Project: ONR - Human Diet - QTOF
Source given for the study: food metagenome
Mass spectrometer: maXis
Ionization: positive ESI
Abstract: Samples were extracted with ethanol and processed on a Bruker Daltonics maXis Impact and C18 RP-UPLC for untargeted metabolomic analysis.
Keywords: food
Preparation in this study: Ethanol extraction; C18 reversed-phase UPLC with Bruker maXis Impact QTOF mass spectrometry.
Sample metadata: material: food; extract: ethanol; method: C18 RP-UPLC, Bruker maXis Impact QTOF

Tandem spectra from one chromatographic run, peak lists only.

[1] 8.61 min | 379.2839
86.0977 (29), 111.0395 (61), 113.0186 (36), 127.0323 (68), 129.0478 (92), 145.0425 (100), 246.8982 (30), 347.2956 (27), 363.3202 (67), 377.1773 (29)

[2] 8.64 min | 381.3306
111.0375 (18), 113.0151 (6), 121.0605 (5), 127.0318 (6), 128.0356 (5), 129.0474 (19), 130.0505 (5), 145.0421 (7), 363.3160 (14), 365.3055 (5), 366.3057 (4), 381.3295 (100)

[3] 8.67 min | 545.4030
123.0417 (6), 545.4021 (100)

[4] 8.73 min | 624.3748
393.9710 (2), 477.9906 (4), 540.0066 (11), 558.0168 (3), 622.0288 (100)

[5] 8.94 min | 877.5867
146.9827 (4), 226.9556 (4), 286.9890 (7), 751.5239 (4), 810.5890 (7), 811.6030 (3), 877.5867 (100)

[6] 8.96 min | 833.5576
146.9764 (3), 184.0751 (5), 239.2404 (3), 575.5066 (6), 577.5210 (17), 578.5289 (5), 653.5451 (4), 689.6407 (4), 830.5209 (3), 833.5609 (100)

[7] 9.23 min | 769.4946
184.0743 (100), 195.0022 (28), 575.4995 (4), 576.5157 (3), 597.4871 (3), 769.4968 (12)

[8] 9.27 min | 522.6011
247.1663 (5), 522.5986 (100)

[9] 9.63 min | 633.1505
149.0441 (1), 197.0781 (1), 223.0614 (2), 224.0652 (2), 225.0587 (4), 226.0451 (2), 268.0017 (1), 281.0526 (1), 285.0150 (2), 286.0131 (3), 299.0685 (2), 301.0654 (1), 355.0692 (3), 356.0715 (4), 357.0699 (4), 358.0755 (1), 359.0232 (1), 361.0267 (1), 373.1055 (1), 431.0916 (1), 631.4316 (1), 633.1504 (100)

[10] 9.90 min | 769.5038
86.0978 (6), 164.0083 (3), 184.0733 (100), 186.9987 (4), 195.0018 (28), 195.0986 (4), 433.2230 (4), 459.2547 (4), 575.5053 (7), 577.5114 (4), 625.5070 (3), 627.5341 (4), 631.5757 (6), 673.4797 (4), 769.5018 (11)

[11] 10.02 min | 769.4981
149.1303 (5), 184.0737 (100), 185.0761 (11), 195.0029 (29), 288.8337 (4), 459.2485 (5), 575.5078 (6), 597.4872 (5), 601.5104 (4), 605.5511 (4), 627.5267 (6), 631.5740 (7), 767.3311 (4), 769.4962 (10)

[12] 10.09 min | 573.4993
346.7922 (6), 571.4710 (12), 573.4955 (100)

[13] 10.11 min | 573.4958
123.0420 (4), 137.1322 (3), 184.8893 (4), 571.4572 (7), 573.4952 (100)

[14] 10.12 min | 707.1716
149.0429 (1), 223.0622 (1), 224.0618 (1), 225.0622 (2), 237.1045 (1), 281.0522 (1), 285.0133 (1), 299.0680 (1), 300.0636 (1), 355.0696 (1), 356.0692 (2), 357.0691 (4), 358.0774 (1), 359.0263 (2), 360.0236 (1), 361.0280 (2), 373.1000 (1), 429.0869 (1), 431.0880 (2), 705.4623 (1), 705.5464 (1), 707.1690 (100)

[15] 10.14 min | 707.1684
73.0480 (1), 167.0541 (1), 223.0627 (3), 224.0648 (1), 225.0570 (1), 283.0466 (1), 285.0085 (2), 286.0115 (2), 299.0561 (1), 300.0602 (2), 301.0647 (1), 355.0671 (5), 356.0706 (3), 357.0672 (5), 358.0658 (2), 359.0459 (1), 373.1003 (2), 431.0936 (1), 446.7348 (1), 705.4645 (1), 705.5215 (1), 707.1689 (100)

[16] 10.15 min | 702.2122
73.0453 (11), 155.0094 (12), 207.0325 (11), 223.0650 (22), 225.0436 (24), 267.0001 (16), 281.0536 (23), 285.0086 (22), 286.0089 (10), 287.0046 (11), 293.2119 (13), 297.0806 (17), 299.0630 (36), 341.0208 (16), 355.0697 (100), 356.0713 (37), 357.0668 (14), 359.0328 (28), 371.1006 (20), 429.0907 (38), 445.1189 (11), 603.5347 (13)

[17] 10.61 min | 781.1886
146.9842 (2), 184.0730 (18), 223.0622 (2), 224.0641 (1), 283.0505 (2), 285.0085 (3), 299.0645 (3), 300.0622 (2), 301.0642 (3), 355.0724 (7), 356.0696 (3), 357.0692 (7), 358.0669 (3), 359.0289 (2), 360.0261 (1), 371.0999 (3), 372.1034 (1), 373.1032 (3), 430.1082 (2), 431.0834 (2), 599.5020 (2), 781.1870 (100)

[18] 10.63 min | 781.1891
86.0980 (2), 123.0413 (2), 146.9821 (6), 184.0736 (28), 223.0645 (4), 225.0438 (3), 225.0574 (3), 299.0630 (4), 300.0623 (3), 341.0193 (2), 355.0712 (14), 356.0693 (9), 357.0694 (8), 359.0260 (4), 361.0291 (3), 371.0989 (5), 372.1027 (2), 373.0994 (4), 431.0830 (4), 577.5117 (3), 779.5278 (2), 781.1850 (100)

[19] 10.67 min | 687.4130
123.0408 (5), 163.0713 (3), 181.0801 (3), 193.0818 (3), 233.1765 (2), 235.1319 (3), 255.1216 (3), 433.2578 (3), 684.9661 (3), 685.4351 (28), 685.5485 (6), 687.4174 (100)

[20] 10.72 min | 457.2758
123.0410 (6), 177.0896 (7), 181.0807 (5), 183.0627 (4), 193.0801 (6), 197.0810 (5), 455.3315 (5), 457.2792 (100)

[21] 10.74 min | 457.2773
121.0627 (8), 123.0400 (9), 181.0803 (5), 183.0623 (5), 197.0781 (4), 207.0952 (5), 209.0769 (10), 251.1213 (5), 255.1223 (4), 323.1532 (5), 455.3416 (7), 457.2785 (100)

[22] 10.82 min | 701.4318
123.0410 (4), 137.0560 (3), 181.0872 (2), 193.0848 (2), 360.0318 (3), 427.1940 (2), 601.5143 (3), 603.5175 (2), 605.4791 (3), 698.4897 (2), 699.4883 (2), 699.5280 (2), 701.4324 (100)

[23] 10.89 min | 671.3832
123.0406 (12), 181.0819 (4), 237.1096 (5), 311.2915 (4), 326.1655 (6), 329.1505 (4), 351.1853 (4), 385.0984 (4), 423.2455 (4), 575.5026 (6), 669.3361 (6), 669.4216 (10), 669.4650 (14), 671.3808 (100)

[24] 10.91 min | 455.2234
95.0866 (68), 123.0405 (100), 132.9941 (41), 183.0608 (46), 209.0806 (54), 237.1103 (61), 251.0843 (38), 251.1216 (45), 255.1212 (47), 408.4179 (53), 452.2340 (37)

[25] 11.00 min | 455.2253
123.0425 (100), 137.0576 (37), 138.1297 (46), 163.0724 (33), 165.0509 (42), 179.0682 (59), 179.1039 (43), 181.0843 (75), 191.0674 (35), 195.0968 (34), 209.0767 (57), 223.0986 (42), 255.1156 (32), 265.1014 (46), 311.1486 (34), 453.2386 (63)

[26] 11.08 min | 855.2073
149.0445 (6), 167.0539 (6), 223.0637 (11), 267.0007 (6), 281.0538 (10), 285.0096 (10), 299.0602 (14), 300.0634 (9), 341.0169 (7), 342.0214 (6), 355.0713 (41), 356.0684 (36), 357.0711 (19), 359.0318 (12), 360.0327 (10), 361.0238 (11), 371.1020 (14), 372.1028 (17), 373.0983 (12), 430.0887 (9), 431.0866 (7), 855.2045 (100)

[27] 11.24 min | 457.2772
121.0624 (3), 123.0406 (6), 137.0574 (6), 181.0800 (4), 193.0847 (4), 209.0775 (6), 237.1094 (4), 267.1185 (4), 293.1326 (5), 403.2845 (4), 455.2324 (5), 455.2677 (4), 455.3358 (4), 457.2767 (100)

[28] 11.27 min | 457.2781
82.9449 (3), 115.9652 (3), 121.0645 (3), 123.0431 (6), 137.0568 (4), 181.0844 (3), 183.0636 (5), 195.1008 (3), 197.0766 (4), 209.0799 (5), 253.1036 (3), 307.1506 (3), 324.1562 (3), 455.2137 (3), 455.2754 (6), 455.3313 (4), 457.2787 (100)

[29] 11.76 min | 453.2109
123.0410 (30), 164.0745 (22), 177.0885 (26), 179.1099 (42), 193.0850 (64), 193.1212 (22), 195.0975 (24), 209.0752 (29), 211.0927 (52), 223.0972 (24), 233.1193 (22), 235.0973 (22), 239.0932 (23), 249.1059 (29), 265.1017 (31), 267.1178 (25), 295.1511 (36), 309.1353 (23), 310.1305 (23), 349.1955 (21), 450.2137 (34), 451.2276 (100)

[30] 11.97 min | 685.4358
685.4351 (100)

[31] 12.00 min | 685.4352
685.4353 (100)

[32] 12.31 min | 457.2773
121.0613 (3), 137.0581 (4), 138.0643 (3), 139.0757 (2), 179.0722 (3), 197.0808 (4), 209.0771 (6), 235.1394 (3), 267.1202 (3), 295.1538 (2), 455.2270 (6), 455.2752 (7), 455.3327 (3), 457.2767 (100)

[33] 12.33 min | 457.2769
122.0687 (3), 123.0437 (6), 137.0563 (3), 163.0721 (3), 177.0895 (5), 179.0707 (3), 181.0844 (3), 195.1000 (7), 197.0788 (6), 209.0784 (6), 211.0944 (3), 213.1131 (3), 223.0951 (3), 237.1088 (4), 251.1328 (3), 295.1541 (4), 313.1623 (5), 323.1443 (4), 455.2200 (5), 455.3408 (3), 457.2782 (100)

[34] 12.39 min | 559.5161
123.0409 (6), 137.0600 (3), 161.0944 (3), 179.0692 (5), 193.0804 (4), 197.0781 (4), 217.1018 (3), 223.0960 (3), 255.1201 (4), 501.3934 (3), 557.3035 (3), 557.4393 (4), 557.4904 (8), 559.5182 (100)

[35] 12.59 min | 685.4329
123.0414 (8), 209.0791 (4), 221.1137 (6), 253.1051 (6), 255.1237 (4), 311.1451 (4), 313.1669 (4), 329.1621 (5), 337.1608 (5), 423.1955 (4), 682.5737 (4), 683.3551 (4), 683.4406 (11), 683.5517 (6), 683.6266 (9), 685.4362 (100)

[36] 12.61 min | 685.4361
123.0450 (5), 181.0848 (5), 267.1220 (5), 295.1473 (5), 353.1542 (5), 381.1844 (4), 683.3576 (5), 683.4382 (4), 683.6398 (8), 685.4327 (100)

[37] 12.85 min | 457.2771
123.0423 (9), 181.0840 (5), 183.0595 (4), 193.0859 (3), 197.0793 (4), 209.0768 (7), 223.0945 (4), 235.1319 (3), 237.1116 (3), 255.1237 (2), 313.1624 (3), 455.2242 (4), 455.2763 (4), 455.3318 (4), 457.2768 (100)

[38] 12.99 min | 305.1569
191.0685 (4), 303.1394 (16), 305.1570 (100)

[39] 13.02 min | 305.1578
167.9937 (4), 213.2453 (3), 261.1471 (6), 303.1451 (9), 305.1563 (100)

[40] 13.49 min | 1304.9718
622.0363 (6), 681.9561 (5), 683.9528 (24), 684.9537 (4), 685.9515 (9), 686.9489 (2), 701.9605 (100), 702.9625 (13), 703.9600 (44), 704.9600 (4), 711.9554 (14), 712.9700 (3), 713.9587 (10), 724.9832 (3), 1304.9697 (15)

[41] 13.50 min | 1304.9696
622.0318 (2), 644.0050 (3), 681.9692 (2), 683.9511 (16), 684.9502 (2), 685.9467 (9), 686.9554 (3), 701.9595 (100), 702.9570 (17), 703.9594 (44), 704.9628 (11), 705.9758 (3), 711.9551 (28), 713.9526 (7), 1304.9701 (19)

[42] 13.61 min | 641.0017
562.0048 (26), 602.0226 (100), 622.0341 (57), 623.0491 (35)

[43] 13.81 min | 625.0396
393.9716 (3), 455.9873 (2), 475.9944 (3), 477.9893 (5), 540.0065 (11), 558.0178 (4), 622.0288 (100), 623.0317 (17)

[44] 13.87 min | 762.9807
140.0687 (100), 519.9937 (6), 540.0062 (12), 602.0268 (20), 622.0261 (7), 644.0087 (9), 675.9573 (6), 677.9644 (48), 678.9793 (10), 695.9719 (30), 696.9722 (6), 719.9601 (6), 721.9587 (37), 722.9611 (5), 739.9622 (45), 740.9792 (11)

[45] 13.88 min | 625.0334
393.9713 (2), 455.9869 (2), 475.9934 (2), 477.9890 (4), 540.0059 (11), 558.0170 (4), 622.0286 (100), 623.0312 (18)

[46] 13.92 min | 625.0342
393.9722 (2), 455.9890 (2), 475.9934 (3), 477.9899 (4), 540.0064 (11), 558.0162 (4), 622.0288 (100), 623.0317 (18)

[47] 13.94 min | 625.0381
393.9713 (2), 455.9890 (2), 475.9930 (2), 477.9895 (4), 540.0059 (11), 558.0170 (4), 622.0287 (100), 623.0319 (18)

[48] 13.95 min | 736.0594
115.0364 (8), 131.0026 (10), 149.0112 (8), 377.0200 (10), 602.0314 (7), 622.0316 (40), 623.0361 (12), 644.0087 (100), 645.0133 (15), 695.9724 (5)

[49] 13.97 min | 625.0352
393.9712 (2), 455.9869 (2), 475.9941 (2), 477.9896 (4), 540.0062 (11), 558.0175 (4), 622.0286 (100), 623.0316 (18)
